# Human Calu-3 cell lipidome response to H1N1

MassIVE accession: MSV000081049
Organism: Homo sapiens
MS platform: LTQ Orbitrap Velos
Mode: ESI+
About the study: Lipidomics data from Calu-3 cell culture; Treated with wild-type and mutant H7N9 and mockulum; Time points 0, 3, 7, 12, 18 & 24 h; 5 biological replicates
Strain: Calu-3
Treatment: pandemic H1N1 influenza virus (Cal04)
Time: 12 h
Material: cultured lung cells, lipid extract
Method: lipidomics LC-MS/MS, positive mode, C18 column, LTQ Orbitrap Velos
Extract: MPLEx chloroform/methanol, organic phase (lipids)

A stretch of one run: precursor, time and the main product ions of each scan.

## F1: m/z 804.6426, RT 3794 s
<peaks>
peak 786.6339 0.032
peak 774.5386 0.040
peak 745.5944 0.040
peak 706.4513 0.033
peak 681.5819 0.062
peak 680.7864 1.000
peak 622.2883 0.043
peak 337.7129 0.051
peak 263.2937 0.058
peak 197.9961 0.034
</peaks>

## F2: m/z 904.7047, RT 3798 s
<peaks>
peak 904.6979 1.000
peak 887.8047 0.056
peak 886.6875 0.149
peak 877.4180 0.035
peak 847.8435 0.029
peak 845.6719 0.375
peak 822.6514 0.041
peak 763.6882 0.097
peak 721.5469 0.268
peak 648.2259 0.038
peak 620.4602 0.029
peak 604.6343 0.025
peak 594.5563 0.042
peak 593.5728 0.054
peak 592.1683 0.040
peak 186.0159 0.082
peak 185.0107 0.151
peak 184.0013 0.661
</peaks>

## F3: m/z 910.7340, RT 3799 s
<peaks>
peak 893.9594 0.547
peak 892.8212 0.865
peak 890.2893 0.490
peak 888.0906 0.442
peak 851.6895 0.709
peak 850.7894 0.501
peak 812.3920 0.409
peak 640.7274 0.315
peak 629.2896 0.332
peak 628.2235 0.629
peak 627.2154 0.334
peak 573.4644 0.504
peak 572.3171 0.804
peak 571.4283 0.485
peak 537.6245 0.462
peak 489.3270 0.481
peak 488.1823 1.000
peak 487.2902 0.441
</peaks>

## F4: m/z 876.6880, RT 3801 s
<peaks>
peak 867.5663 0.063
peak 859.5677 0.049
peak 858.3818 0.042
peak 833.6836 0.220
peak 832.8929 0.055
peak 818.4661 0.052
peak 817.6250 0.500
peak 816.6235 0.099
peak 753.6947 0.039
peak 736.7738 0.033
peak 735.6791 0.627
peak 693.7764 0.084
peak 590.5576 0.053
peak 526.4023 0.038
peak 184.0961 1.000
</peaks>

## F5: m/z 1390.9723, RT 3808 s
<peaks>
peak 1373.3054 0.867
peak 1365.1128 0.325
peak 1344.0575 0.505
peak 1333.3671 1.000
peak 1297.3617 0.415
peak 1207.8860 0.330
peak 1184.8362 0.503
peak 1112.7810 0.324
peak 1069.9691 0.423
peak 1015.7946 0.517
peak 948.7684 0.508
peak 890.6134 0.362
peak 869.4792 0.365
peak 854.6718 0.351
peak 839.2367 0.749
peak 757.9379 0.379
peak 687.7059 0.436
peak 383.2726 0.669
</peaks>

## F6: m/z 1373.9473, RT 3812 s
<peaks>
peak 1360.5421 0.227
peak 1356.8710 0.247
peak 1356.2280 1.000
peak 1317.8191 0.251
peak 1314.0773 0.758
peak 1311.7219 0.772
peak 1256.0917 0.362
peak 935.8901 0.265
peak 926.6333 0.248
peak 924.8020 0.390
peak 877.8975 0.279
peak 848.6953 0.398
peak 795.4746 0.285
peak 738.6237 0.230
peak 661.5226 0.485
peak 650.7719 0.252
peak 640.8716 0.261
peak 563.7032 0.314
</peaks>

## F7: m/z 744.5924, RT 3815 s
<peaks>
peak 722.5969 0.030
peak 685.5767 0.044
peak 684.8040 0.099
peak 603.7620 0.068
peak 537.6664 0.044
peak 504.4084 0.085
peak 480.4136 0.045
peak 183.9711 1.000
</peaks>

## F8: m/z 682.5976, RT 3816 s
<peaks>
peak 682.6049 1.000
peak 669.4400 0.011
peak 664.9456 0.021
peak 602.4795 0.005
peak 537.6153 0.032
peak 487.0543 0.016
peak 397.4417 0.032
peak 396.4474 0.084
peak 395.3741 0.064
peak 383.1475 0.012
peak 377.2734 0.048
peak 355.2906 0.014
peak 348.2637 0.010
peak 327.3124 0.013
peak 288.9799 0.007
peak 281.8769 0.010
</peaks>

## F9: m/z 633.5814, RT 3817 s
<peaks>
peak 615.6586 1.000
peak 614.7855 0.108
peak 559.6809 0.119
peak 541.5651 0.611
peak 523.6616 0.094
peak 393.3446 0.334
peak 391.3430 0.135
peak 365.2639 0.129
peak 363.2942 0.058
peak 321.3085 0.080
peak 317.2282 0.177
peak 299.2489 0.066
peak 295.2790 0.076
peak 293.2293 0.142
peak 289.2589 0.045
peak 265.2455 0.251
peak 264.3326 0.056
peak 247.2533 0.096
</peaks>

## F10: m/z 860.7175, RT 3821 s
<peaks>
peak 474.3711 0.053
peak 387.2892 0.218
peak 186.0774 0.037
peak 185.0766 0.103
peak 184.0730 1.000
</peaks>

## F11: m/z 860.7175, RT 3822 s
<peaks>
peak 852.2211 0.200
peak 851.3235 0.540
peak 842.8606 0.443
peak 817.6196 0.387
peak 802.5283 0.407
peak 801.6714 0.586
peak 773.2092 0.144
peak 677.8892 0.236
peak 655.5017 1.000
peak 575.5376 0.152
peak 544.8794 0.171
peak 510.2823 0.192
peak 502.4423 0.142
peak 475.3689 0.128
peak 474.3677 0.178
peak 339.2770 0.161
peak 307.7770 0.112
peak 184.0244 0.353
</peaks>

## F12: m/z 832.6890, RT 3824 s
<peaks>
peak 823.5483 0.053
peak 814.7314 0.219
peak 789.6469 0.919
peak 773.6561 0.171
peak 734.3239 0.075
peak 709.8141 0.156
peak 708.6326 0.086
peak 693.6370 0.057
peak 691.6382 0.313
peak 689.7299 0.067
peak 647.6884 0.421
peak 566.4431 0.049
peak 474.4919 0.074
peak 470.2870 0.055
peak 448.3593 0.188
peak 446.3331 0.068
peak 184.9913 0.157
peak 184.0249 1.000
</peaks>

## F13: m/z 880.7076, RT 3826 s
<peaks>
peak 862.7671 0.044
peak 837.6565 0.055
peak 822.9940 0.043
peak 821.7738 0.576
peak 739.7853 0.328
peak 738.8058 0.054
peak 735.7770 0.039
peak 698.4460 0.056
peak 697.6270 0.214
peak 696.7179 0.085
peak 186.0622 0.071
peak 185.0695 0.168
peak 184.0713 1.000
</peaks>

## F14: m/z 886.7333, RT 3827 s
<peaks>
peak 869.0123 0.623
peak 868.2909 1.000
peak 858.9380 0.205
peak 827.7057 0.463
peak 826.7729 0.176
peak 800.6274 0.213
peak 703.9293 0.664
peak 619.7329 0.262
peak 576.4875 0.181
peak 563.0995 0.233
peak 547.9749 0.179
peak 506.3589 0.168
peak 489.1465 0.194
peak 478.5052 0.220
peak 400.2412 0.282
peak 354.3574 0.296
peak 297.1227 0.269
peak 211.0575 0.222
</peaks>

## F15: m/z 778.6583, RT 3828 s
<peaks>
peak 654.6155 0.287
peak 186.0775 0.106
peak 185.0768 0.251
peak 184.0732 1.000
peak 146.9818 0.053
</peaks>

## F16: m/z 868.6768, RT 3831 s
<peaks>
peak 850.8892 0.237
peak 839.6901 0.036
peak 826.2639 0.033
peak 825.5696 0.093
peak 810.8662 0.036
peak 809.6661 0.102
peak 808.6018 0.032
peak 797.5641 0.084
peak 788.0255 0.036
peak 685.2600 0.043
peak 639.4275 0.044
peak 604.5071 0.033
peak 584.2745 0.037
peak 574.3017 0.034
peak 563.6099 0.031
peak 492.4383 0.047
peak 198.1408 0.042
peak 183.9803 1.000
</peaks>

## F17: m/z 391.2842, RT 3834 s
<peaks>
peak 373.3804 0.072
peak 335.2129 0.046
peak 317.3224 0.046
peak 299.2337 0.039
peak 294.3523 1.000
peak 265.0806 0.058
peak 227.2097 0.032
peak 178.0997 0.051
</peaks>

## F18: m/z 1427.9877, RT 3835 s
<peaks>
peak 1410.4884 0.338
peak 1409.7184 1.000
peak 1384.0625 0.253
peak 1370.2268 0.356
peak 1368.1895 0.243
peak 1234.8628 0.373
peak 1181.7634 0.284
peak 1156.7292 0.315
peak 1009.7498 0.328
peak 914.8143 0.343
peak 875.4670 0.286
peak 850.6013 0.561
peak 839.5020 0.273
peak 825.7031 0.467
peak 803.5995 0.300
peak 740.6870 0.247
peak 591.2701 0.318
peak 558.8760 0.328
</peaks>

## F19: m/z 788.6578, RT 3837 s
<peaks>
peak 772.2329 0.125
peak 746.8530 0.045
peak 729.9746 0.039
peak 665.8707 0.057
peak 577.8077 0.065
peak 576.6400 0.074
peak 560.5532 0.065
peak 543.2064 0.042
peak 410.3333 0.036
peak 334.3695 0.048
peak 184.0174 1.000
</peaks>

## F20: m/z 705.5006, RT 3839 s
<peaks>
peak 705.4999 0.675
peak 579.3587 1.000
peak 453.2182 0.771
peak 327.0775 0.312
peak 185.0766 0.049
peak 184.0729 0.419
</peaks>

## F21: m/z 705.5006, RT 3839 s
<peaks>
peak 685.2861 0.043
peak 678.6229 0.047
peak 646.7704 0.062
peak 580.4220 0.133
peak 579.4429 1.000
peak 573.7375 0.038
peak 480.4047 0.053
peak 453.2614 0.233
peak 435.4375 0.062
peak 398.8446 0.034
peak 327.0034 0.038
</peaks>

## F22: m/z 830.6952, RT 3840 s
<peaks>
peak 689.6814 0.408
peak 688.6824 0.067
peak 186.0033 0.082
peak 184.9885 0.249
peak 183.9564 1.000
</peaks>

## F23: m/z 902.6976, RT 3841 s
<peaks>
peak 884.9108 0.081
peak 843.6924 1.000
peak 842.7277 0.253
peak 841.6381 0.038
peak 813.9507 0.032
peak 761.7264 0.072
peak 719.6903 0.094
peak 592.6149 0.074
peak 520.4567 0.061
peak 464.4604 0.031
peak 184.0665 0.957
</peaks>

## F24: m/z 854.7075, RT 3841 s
<peaks>
peak 845.2463 0.063
peak 836.1476 0.055
peak 795.7268 0.353
peak 794.6747 0.036
peak 713.6848 0.354
peak 712.7179 0.035
peak 597.6542 0.037
peak 590.6411 0.034
peak 185.0382 0.137
peak 184.0521 1.000
</peaks>

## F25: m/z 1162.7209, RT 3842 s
<peaks>
peak 1145.0646 1.000
peak 1144.4087 0.506
peak 1140.6136 0.319
peak 1129.3612 0.220
peak 1126.9684 0.297
peak 1059.6647 0.335
peak 1008.9413 0.288
peak 1006.6770 0.227
peak 965.0027 0.377
peak 936.7416 0.213
peak 882.2859 0.232
peak 835.6902 0.391
peak 737.9357 0.325
peak 640.5284 0.257
peak 620.6313 0.293
peak 553.1470 0.381
peak 551.4604 0.193
peak 428.0253 0.243
</peaks>

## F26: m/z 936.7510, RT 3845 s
<peaks>
peak 919.3242 0.273
peak 918.4565 1.000
peak 900.4702 0.415
peak 899.8268 0.417
peak 877.6866 0.319
peak 876.7662 0.672
peak 795.6399 0.416
peak 708.5485 0.415
peak 669.4564 0.271
peak 620.8944 0.254
peak 605.5641 0.322
peak 600.5203 0.345
peak 571.3810 0.266
peak 568.4023 0.408
peak 530.3784 0.267
peak 492.5263 0.348
peak 423.1989 0.371
peak 306.1788 0.270
</peaks>

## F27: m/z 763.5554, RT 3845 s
<peaks>
peak 743.4578 0.101
peak 705.5200 0.076
peak 670.5553 0.134
peak 665.6210 0.386
peak 653.4153 0.067
peak 643.8004 0.166
peak 640.7073 0.221
peak 639.7272 0.219
peak 617.5903 0.356
peak 564.6195 0.064
peak 554.6884 0.099
peak 551.5998 0.079
peak 536.5470 0.052
peak 511.1424 0.086
peak 496.4342 0.041
peak 451.2612 0.139
peak 185.0547 0.412
peak 183.9822 1.000
</peaks>

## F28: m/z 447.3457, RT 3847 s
<peaks>
peak 429.3419 0.041
peak 307.1768 0.265
peak 289.0947 1.000
peak 141.0952 0.626
peak 99.1053 0.094
peak 85.1140 0.091
</peaks>

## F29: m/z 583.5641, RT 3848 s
<peaks>
peak 565.8414 1.000
peak 539.5499 0.759
peak 528.2686 0.258
peak 527.4631 0.103
peak 526.2336 0.143
peak 498.4731 0.195
peak 402.3791 0.376
peak 327.3965 0.181
peak 280.3047 0.135
peak 259.2463 0.109
</peaks>

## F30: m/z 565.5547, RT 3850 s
<peaks>
peak 547.5680 0.053
peak 309.3408 1.000
peak 297.3396 0.338
peak 291.3282 0.293
peak 281.3405 0.107
peak 257.2962 0.047
peak 253.2461 0.430
peak 239.2181 0.161
peak 221.2436 0.033
peak 197.1713 0.168
peak 183.1899 0.180
peak 169.1429 0.233
peak 155.0900 0.172
peak 141.1175 0.175
peak 137.1337 0.046
peak 127.1694 0.118
peak 123.1078 0.054
peak 113.1179 0.115
</peaks>

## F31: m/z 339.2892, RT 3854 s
<peaks>
peak 283.2137 0.045
peak 265.2135 1.000
peak 248.1155 0.055
peak 247.2686 0.297
peak 191.2453 0.063
peak 167.1747 0.042
peak 165.2086 0.069
peak 163.1627 0.109
peak 153.0742 0.059
peak 151.1853 0.079
peak 139.0534 0.038
peak 135.1211 0.227
peak 123.1504 0.060
peak 121.0851 0.166
peak 111.0696 0.054
</peaks>

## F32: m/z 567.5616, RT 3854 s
<peaks>
peak 550.5525 0.131
peak 549.5269 0.083
peak 535.0044 0.228
peak 511.2070 0.072
peak 508.5278 0.111
peak 481.2432 0.082
peak 311.3133 0.425
peak 310.2253 1.000
peak 299.2799 0.102
peak 298.1964 0.063
peak 297.2756 0.205
peak 292.7388 0.350
peak 281.2401 0.107
peak 253.2338 0.152
peak 226.2082 0.105
peak 194.2070 0.074
peak 184.2303 0.243
peak 155.1109 0.083
</peaks>

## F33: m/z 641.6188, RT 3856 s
<peaks>
peak 609.4603 0.113
peak 584.6519 0.271
peak 582.7372 1.000
peak 522.5892 0.128
peak 467.4735 0.161
peak 431.2870 0.198
peak 385.3845 0.297
peak 382.2946 0.740
peak 309.2627 0.403
peak 294.9606 0.109
peak 284.2585 0.179
peak 283.2766 0.243
peak 274.0392 0.163
peak 252.1438 0.219
peak 211.1698 0.423
peak 172.1775 0.233
</peaks>

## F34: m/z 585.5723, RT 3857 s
<peaks>
peak 575.8694 0.762
peak 567.6639 1.000
peak 557.3954 0.362
peak 549.4597 0.702
peak 543.7105 0.327
peak 541.8522 0.356
peak 535.5882 0.247
peak 514.3963 0.282
peak 501.4456 0.229
peak 433.3580 0.302
peak 397.1073 0.263
peak 385.3522 0.303
peak 349.2917 0.309
peak 303.1459 0.230
peak 283.3127 0.520
peak 273.2002 0.362
peak 203.1791 0.267
peak 188.0069 0.268
</peaks>

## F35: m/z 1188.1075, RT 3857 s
<peaks>
peak 1171.0389 0.470
peak 1170.0612 1.000
peak 1160.0702 0.472
peak 1130.0537 0.336
peak 1128.0444 0.345
peak 1056.0513 0.238
peak 1042.6628 0.252
peak 1021.9011 0.201
peak 1002.6710 0.330
peak 901.7775 0.333
peak 861.8817 0.298
peak 830.0551 0.212
peak 803.7992 0.276
peak 801.4105 0.170
peak 755.8042 0.186
peak 587.5081 0.154
peak 551.2556 0.237
peak 428.3547 0.149
</peaks>

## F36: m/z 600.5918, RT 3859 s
<peaks>
peak 582.5219 0.138
peak 527.5925 0.261
peak 430.4188 0.083
peak 321.2701 0.383
peak 320.1713 0.364
peak 319.3491 1.000
peak 265.2783 0.863
peak 263.3046 0.246
peak 252.0957 0.097
peak 250.2715 0.413
peak 246.2015 0.085
peak 219.2053 0.097
peak 192.2143 0.098
peak 177.1993 0.148
peak 151.0842 0.083
peak 135.0223 0.081
peak 133.0012 0.235
peak 131.0167 0.095
</peaks>

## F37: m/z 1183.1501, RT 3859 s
<peaks>
peak 1140.0913 0.439
peak 1137.1112 0.248
peak 1125.9091 0.472
peak 1105.8488 0.193
peak 1094.8237 0.561
peak 1091.3223 0.501
peak 1084.1622 0.420
peak 1063.0029 0.262
peak 1021.9849 0.502
peak 950.8165 0.271
peak 931.1907 0.567
peak 795.7361 1.000
peak 789.7299 0.212
peak 775.6882 0.386
peak 672.6726 0.456
peak 609.3879 0.209
peak 601.5902 0.282
peak 427.1494 0.327
</peaks>

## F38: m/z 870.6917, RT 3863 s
<peaks>
peak 852.7317 0.292
peak 851.8551 0.134
peak 843.4380 0.222
peak 826.7219 0.182
peak 814.3900 0.312
peak 812.0775 0.087
peak 789.6896 0.247
peak 788.6021 0.225
peak 747.7443 0.084
peak 673.9425 0.075
peak 602.4039 0.084
peak 587.6113 0.083
peak 546.3698 0.116
peak 545.2997 0.230
peak 543.4876 0.110
peak 490.4174 0.093
peak 307.8606 0.080
peak 184.0556 1.000
</peaks>

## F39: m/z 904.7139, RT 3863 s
<peaks>
peak 886.7363 0.172
peak 861.4912 0.096
peak 846.6669 0.096
peak 845.7272 0.553
peak 763.8297 0.193
peak 758.6979 0.137
peak 729.6725 0.109
peak 721.6647 0.213
peak 710.4869 0.612
peak 687.8916 0.094
peak 648.5317 0.216
peak 619.7028 0.134
peak 618.6940 0.105
peak 592.5603 0.203
peak 556.3562 0.094
peak 548.4228 0.108
peak 520.5992 0.157
peak 184.0533 1.000
</peaks>

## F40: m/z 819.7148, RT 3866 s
<peaks>
peak 801.7986 0.171
peak 761.5721 0.032
peak 760.6517 0.240
peak 759.6771 0.055
peak 721.6096 0.267
peak 710.4425 0.066
peak 709.4883 0.330
peak 678.6989 0.081
peak 673.6639 0.032
peak 634.6472 0.105
peak 186.0540 0.095
peak 184.9688 0.273
peak 183.9841 1.000
</peaks>

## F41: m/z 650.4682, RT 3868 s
<peaks>
peak 632.6945 0.058
peak 594.4233 0.538
peak 593.4698 0.286
peak 444.3087 0.602
peak 443.3012 1.000
peak 442.3177 0.586
peak 441.2414 0.138
peak 388.2342 0.036
peak 387.2569 0.097
peak 386.2592 0.049
peak 349.2752 0.047
peak 348.1258 0.046
</peaks>

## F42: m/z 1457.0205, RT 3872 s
<peaks>
peak 1457.0060 0.762
peak 1448.1567 0.279
peak 1439.5548 0.156
peak 1424.9865 0.229
peak 1420.1741 0.249
peak 1401.7274 0.219
peak 1397.9506 0.259
peak 1396.6565 0.192
peak 1328.6313 0.126
peak 1184.7950 0.238
peak 1172.8358 0.217
peak 1034.0304 0.156
peak 1014.7275 0.264
peak 860.5603 0.377
peak 838.3574 0.207
peak 810.4916 0.625
peak 809.5566 1.000
peak 428.1231 0.116
</peaks>

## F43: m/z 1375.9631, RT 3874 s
<peaks>
peak 1358.2249 1.000
peak 1341.0684 0.382
peak 1291.1296 0.234
peak 1253.1376 0.427
peak 1216.8850 0.294
peak 1192.2731 0.294
peak 1176.9562 0.171
peak 1116.2354 0.364
peak 1104.7966 0.371
peak 1022.0135 0.348
peak 996.4352 0.345
peak 905.8690 0.289
peak 828.8199 0.516
peak 815.5133 0.398
peak 767.7025 0.442
peak 728.4185 0.368
peak 712.5437 0.441
peak 711.4941 0.370
</peaks>

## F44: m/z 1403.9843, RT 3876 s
<peaks>
peak 1385.5988 0.250
peak 1316.6233 0.164
peak 1171.8005 0.136
peak 1086.1285 0.308
peak 1050.9587 0.162
peak 1020.6912 0.154
peak 851.4495 0.118
peak 803.8297 0.156
peak 799.6407 0.178
peak 758.3208 0.200
peak 757.2327 0.499
peak 756.3439 1.000
peak 755.3168 0.583
peak 754.2697 0.260
peak 707.7498 0.117
peak 636.5791 0.128
peak 605.8893 0.115
peak 522.0754 0.114
</peaks>

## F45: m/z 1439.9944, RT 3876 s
<peaks>
peak 1422.1278 0.079
peak 1378.8149 0.047
peak 897.7665 0.058
peak 895.1488 0.068
peak 893.6039 0.035
peak 891.5892 0.069
peak 873.5939 0.050
peak 867.4269 0.046
peak 865.5111 1.000
peak 862.5713 0.035
peak 847.5162 0.287
peak 839.6799 0.073
peak 837.4919 0.083
peak 593.2605 0.058
peak 576.4446 0.039
peak 575.5844 0.116
peak 565.2774 0.054
peak 548.5217 0.033
</peaks>

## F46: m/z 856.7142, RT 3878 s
<peaks>
peak 839.4567 0.116
peak 838.7705 0.811
peak 821.4065 0.111
peak 820.7014 0.171
peak 799.2013 0.255
peak 798.2455 0.134
peak 764.5652 0.102
peak 715.7128 0.129
peak 673.8203 0.122
peak 647.6017 0.121
peak 602.5922 0.276
peak 601.7090 0.357
peak 600.5466 0.127
peak 599.4564 0.125
peak 574.6508 0.278
peak 573.5875 0.129
peak 500.8553 0.140
peak 183.9930 1.000
</peaks>

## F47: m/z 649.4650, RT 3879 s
<peaks>
peak 631.6227 0.050
peak 593.4795 0.517
peak 592.5320 0.166
peak 443.3397 0.832
peak 442.3187 1.000
peak 441.3260 0.371
peak 387.2295 0.076
peak 386.3091 0.087
peak 385.3452 0.065
peak 349.2406 0.039
peak 348.2781 0.077
peak 347.2097 0.045
</peaks>

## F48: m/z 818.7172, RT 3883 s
<peaks>
peak 800.8883 0.252
peak 798.7972 0.044
peak 759.6973 0.038
peak 720.4332 0.035
peak 676.7244 0.063
peak 648.6410 0.034
peak 633.5818 0.044
peak 607.5637 0.035
peak 562.5182 0.075
peak 535.6091 0.031
peak 490.4139 0.034
peak 187.0526 0.033
peak 185.1178 0.131
peak 184.1298 1.000
</peaks>

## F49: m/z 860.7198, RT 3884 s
<peaks>
peak 843.6267 0.062
peak 842.8716 0.239
peak 821.8074 0.062
peak 817.6292 1.000
peak 804.5277 0.074
peak 801.6703 0.186
peak 800.6351 0.061
peak 773.4712 0.091
peak 737.8534 0.110
peak 719.6943 0.080
peak 714.6904 0.082
peak 675.5865 0.086
peak 645.8744 0.095
peak 476.4300 0.511
peak 474.4870 0.104
peak 465.1771 0.103
peak 387.3533 0.083
peak 184.1492 0.405
</peaks>

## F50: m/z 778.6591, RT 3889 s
<peaks>
peak 654.7236 0.191
peak 392.3155 0.076
peak 186.0259 0.117
peak 185.0671 0.267
peak 184.0347 1.000
</peaks>

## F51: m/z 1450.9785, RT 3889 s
<peaks>
peak 603.5337 0.031
peak 602.5222 0.189
peak 601.5187 0.214
peak 576.5062 0.182
peak 575.5029 0.229
peak 275.9720 0.046
peak 274.9690 1.000
peak 265.2524 0.049
peak 256.9584 0.107
peak 176.9921 0.045
peak 135.1169 0.035
peak 121.1011 0.040
peak 109.1014 0.043
peak 95.0856 0.071
</peaks>

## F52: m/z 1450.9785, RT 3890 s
<peaks>
peak 878.5396 0.093
peak 877.5626 0.130
peak 876.5448 0.531
peak 875.5518 1.000
peak 857.5459 0.039
peak 850.5649 0.489
peak 849.5657 0.980
peak 848.5568 0.071
peak 847.5471 0.153
peak 831.5015 0.036
peak 603.5974 0.053
peak 602.5862 0.172
peak 601.6061 0.307
peak 576.6115 0.130
peak 575.5999 0.302
peak 573.6671 0.049
</peaks>

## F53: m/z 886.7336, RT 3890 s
<peaks>
peak 879.6224 0.606
peak 869.1702 1.000
peak 861.9570 0.320
peak 859.5715 0.247
peak 857.0432 0.306
peak 841.7952 0.337
peak 765.3933 0.301
peak 709.5162 0.423
peak 662.5449 0.273
peak 605.9452 0.682
peak 604.4391 0.230
peak 574.2961 0.460
peak 573.6027 0.318
peak 549.1713 0.407
peak 518.5366 0.253
peak 510.4578 0.322
peak 506.4615 0.249
peak 184.1191 0.229
</peaks>

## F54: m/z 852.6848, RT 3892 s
<peaks>
peak 793.6044 0.330
peak 792.5879 0.031
peak 711.6263 0.139
peak 183.9781 1.000
</peaks>

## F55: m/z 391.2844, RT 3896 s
<peaks>
peak 388.0693 0.153
peak 336.3497 1.000
peak 335.3761 0.333
peak 313.1735 0.693
peak 299.2218 0.213
peak 279.2406 0.340
peak 271.3005 0.388
peak 268.3053 0.354
peak 201.2573 0.395
peak 151.1344 0.396
peak 149.1577 0.206
peak 131.0901 0.141
peak 125.0190 0.257
</peaks>

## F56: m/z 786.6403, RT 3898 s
<peaks>
peak 769.6075 0.073
peak 768.6857 0.329
peak 474.4324 0.061
peak 448.4269 0.505
peak 423.4751 0.076
peak 420.3176 0.067
peak 395.4587 0.340
peak 392.2838 1.000
peak 364.3607 0.140
peak 339.3056 0.049
peak 294.3651 0.038
peak 183.9752 0.338
</peaks>

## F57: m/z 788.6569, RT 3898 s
<peaks>
peak 770.9105 0.254
peak 753.4105 0.082
peak 752.6453 0.120
peak 702.6561 0.039
peak 648.8420 0.149
peak 647.8067 0.284
peak 579.0118 0.101
peak 522.3887 0.171
peak 184.1786 1.000
</peaks>

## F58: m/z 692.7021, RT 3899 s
<peaks>
peak 675.5421 0.127
peak 674.6234 0.144
peak 657.1172 0.041
peak 634.6791 0.083
peak 183.9868 1.000
</peaks>

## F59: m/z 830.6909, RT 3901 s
<peaks>
peak 813.0378 0.034
peak 689.7327 0.099
peak 574.7006 0.041
peak 185.9566 0.085
peak 184.9627 0.209
peak 183.9707 1.000
</peaks>

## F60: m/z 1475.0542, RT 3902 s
<peaks>
peak 901.5831 0.047
peak 900.7228 0.039
peak 899.4761 0.087
peak 898.6243 0.045
peak 881.7201 0.064
peak 877.7197 0.090
peak 876.5490 0.223
peak 875.5216 1.000
peak 874.6342 0.241
peak 873.5834 0.361
peak 872.6407 0.035
peak 855.5674 0.039
peak 849.4285 0.097
peak 603.6832 0.051
peak 602.6165 0.113
peak 601.5913 0.449
peak 600.6010 0.066
peak 599.6113 0.135
</peaks>

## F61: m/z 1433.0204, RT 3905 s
<peaks>
peak 1415.7592 0.305
peak 1415.1503 1.000
peak 1413.6293 0.246
peak 1405.1069 0.135
peak 1400.9509 0.575
peak 1389.0337 0.158
peak 1388.2051 0.341
peak 1373.4651 0.231
peak 1372.8351 0.246
peak 1342.9148 0.792
peak 1192.0452 0.309
peak 1139.9055 0.162
peak 830.7965 0.176
peak 795.7661 0.338
peak 696.2020 0.104
peak 639.5659 0.609
peak 625.4550 0.720
peak 477.8173 0.186
</peaks>

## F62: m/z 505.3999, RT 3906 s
<peaks>
peak 497.1326 0.299
peak 488.5327 0.540
peak 485.3884 0.170
peak 484.1843 0.460
peak 446.7798 0.769
peak 417.1783 0.705
peak 413.4936 0.242
peak 365.4307 0.098
peak 346.2844 0.359
peak 324.6978 0.153
peak 282.1208 0.304
peak 281.2664 1.000
peak 252.9560 0.310
peak 225.1166 0.377
peak 216.0646 0.325
</peaks>

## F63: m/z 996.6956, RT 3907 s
<peaks>
peak 979.8535 0.533
peak 979.0990 0.577
peak 978.3232 1.000
peak 960.4633 0.281
peak 941.8286 0.661
peak 939.1504 0.328
peak 938.0691 0.471
peak 909.5568 0.146
peak 890.5049 0.467
peak 842.8040 0.618
peak 838.7570 0.183
peak 829.9498 0.177
peak 601.4904 0.311
peak 517.4375 0.282
peak 268.0970 0.244
</peaks>

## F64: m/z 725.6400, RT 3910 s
<peaks>
peak 708.5360 0.306
peak 707.6237 0.694
peak 706.7415 0.132
peak 693.8806 0.138
peak 682.5144 0.324
peak 677.4220 0.180
peak 667.5212 0.477
peak 666.6392 0.590
peak 627.5613 0.449
peak 623.2961 0.143
peak 582.6926 0.123
peak 497.5982 0.217
peak 481.2598 0.151
peak 439.4307 1.000
peak 410.3715 0.134
peak 365.3441 0.472
peak 364.3610 0.675
peak 339.2927 0.453
</peaks>

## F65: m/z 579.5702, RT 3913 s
<peaks>
peak 562.1443 0.224
peak 561.3478 0.609
peak 553.0668 0.103
peak 481.8568 0.108
peak 467.4222 0.348
peak 456.7846 0.130
peak 454.3809 0.417
peak 453.3094 1.000
peak 402.1446 0.094
peak 373.8592 0.140
peak 326.1851 0.180
peak 312.2640 0.115
peak 265.3174 0.082
peak 248.2239 0.086
peak 200.0638 0.116
peak 192.1772 0.097
peak 187.2416 0.090
</peaks>

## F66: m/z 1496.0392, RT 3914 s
<peaks>
peak 1479.1808 0.379
peak 1478.3442 0.652
peak 1461.6207 0.405
peak 1436.4458 0.586
peak 898.6522 0.504
peak 897.6094 0.779
peak 896.7722 0.571
peak 879.5621 0.813
peak 875.7646 0.732
peak 851.8373 0.345
peak 804.8732 0.372
peak 789.7728 0.343
peak 783.7009 0.492
peak 749.6873 0.365
peak 748.8378 1.000
peak 694.6273 0.395
peak 692.6582 0.297
peak 601.6682 0.313
</peaks>

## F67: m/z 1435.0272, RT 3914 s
<peaks>
peak 1416.5735 1.000
peak 1382.0355 0.105
peak 1377.2903 0.387
peak 1373.9565 0.137
peak 1370.1533 0.210
peak 1263.4058 0.130
peak 1256.6549 0.096
peak 1182.6735 0.124
peak 1153.7565 0.192
peak 1005.8064 0.153
peak 961.7848 0.210
peak 877.9491 0.118
peak 872.7084 0.253
peak 861.7072 0.354
peak 860.5697 0.176
peak 836.6942 0.324
peak 834.6379 0.108
peak 574.4543 0.096
</peaks>

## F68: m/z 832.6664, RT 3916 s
<peaks>
peak 691.6501 0.071
peak 186.0775 0.108
peak 185.0767 0.141
peak 184.0731 1.000
</peaks>

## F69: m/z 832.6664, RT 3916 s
<peaks>
peak 691.7261 1.000
peak 690.7881 0.123
peak 689.8398 0.073
peak 184.0101 0.101
</peaks>

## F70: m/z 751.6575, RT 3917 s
<peaks>
peak 653.4932 0.416
peak 327.1743 0.189
peak 299.1796 0.065
peak 187.0812 0.040
peak 186.0774 0.276
peak 185.0766 0.401
peak 184.0730 1.000
peak 125.0000 0.059
peak 95.0857 0.033
</peaks>

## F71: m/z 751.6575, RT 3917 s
<peaks>
peak 734.6508 0.056
peak 733.5958 0.122
peak 709.7013 0.041
peak 708.6156 0.064
peak 653.5402 1.000
peak 391.3112 0.063
peak 390.3680 0.145
peak 388.2811 0.065
peak 365.3840 0.056
peak 364.2801 0.047
peak 361.3649 0.039
peak 186.1684 0.067
peak 185.1728 0.100
peak 184.0150 0.208
</peaks>

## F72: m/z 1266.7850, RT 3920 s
<peaks>
peak 1250.0220 0.287
peak 1249.4092 0.464
peak 1235.7668 0.526
peak 1224.6628 1.000
peak 1223.3281 0.506
peak 1211.0613 0.426
peak 1207.1892 0.660
peak 1174.2563 0.630
peak 1125.4194 0.387
peak 1092.1531 0.564
peak 1039.8929 0.402
peak 993.9906 0.269
peak 955.0532 0.312
peak 828.2031 0.749
peak 805.0988 0.574
peak 760.8602 0.420
peak 739.9155 0.996
peak 394.1874 0.336
</peaks>

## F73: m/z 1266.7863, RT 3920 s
<peaks>
peak 1264.4056 0.402
peak 1259.1239 0.413
peak 1249.6643 0.398
peak 1248.3334 0.976
peak 1226.0564 0.527
peak 1211.2576 1.000
peak 1207.4125 0.697
peak 1178.1052 0.545
peak 1103.8279 0.807
peak 1051.8868 0.919
peak 1029.3822 0.336
peak 1008.3428 0.229
peak 922.5708 0.705
peak 882.0551 0.286
peak 790.6191 0.385
peak 645.0306 0.411
peak 423.4901 0.167
peak 342.4178 0.627
</peaks>

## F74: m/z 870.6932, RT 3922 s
<peaks>
peak 606.4692 0.045
peak 588.6550 0.031
peak 183.9850 1.000
</peaks>
